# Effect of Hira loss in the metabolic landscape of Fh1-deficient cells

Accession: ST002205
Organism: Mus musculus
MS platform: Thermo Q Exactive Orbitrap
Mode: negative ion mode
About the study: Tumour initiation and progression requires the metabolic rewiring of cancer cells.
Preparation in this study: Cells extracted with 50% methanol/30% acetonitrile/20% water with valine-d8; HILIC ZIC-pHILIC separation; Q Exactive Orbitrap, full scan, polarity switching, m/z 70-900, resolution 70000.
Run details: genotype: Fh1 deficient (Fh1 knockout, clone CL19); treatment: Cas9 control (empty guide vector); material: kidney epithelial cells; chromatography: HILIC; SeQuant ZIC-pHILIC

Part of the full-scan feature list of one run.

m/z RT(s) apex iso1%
168.067 449 1.1e5 -
239.130 449 9.1e4 -
211.109 449 7.0e4 -
87.009 450 7.1e5 -
130.051 450 7.1e5 -
195.976 450 4.1e5 -
72.943 450 3.3e5 -
193.979 450 3.1e5 -
301.983 450 2.4e5 -
248.980 450 2.1e5 -
198.078 450 1.8e5 -
303.980 450 1.7e5 -
187.098 450 1.6e5 -
250.977 450 1.4e5 -
123.949 450 1.1e5 -
299.986 450 1.1e5 -
125.947 450 1.0e5 -
153.031 450 7.5e4 -
389.020 451 7.4e4 -
130.036 452 9.3e5 -
129.039 452 4.8e5 14
286.047 452 1.3e5 -
156.031 452 1.1e5 -
409.987 452 6.9e4 -
197.023 454 2.9e5 -
112.986 454 1.3e5 -
159.086 454 1.2e5 -
158.046 454 1.1e5 -
286.881 454 1.0e5 -
134.054 454 8.6e4 -
125.036 454 8.5e4 -
356.984 454 6.9e4 -
217.037 455 3.4e5 -
178.051 455 2.2e5 -
172.062 455 2.0e5 -
164.012 455 1.8e5 -
133.014 455 1.3e5 -
195.078 455 1.1e5 -
133.047 455 9.9e4 -
132.049 456 5.9e5 -
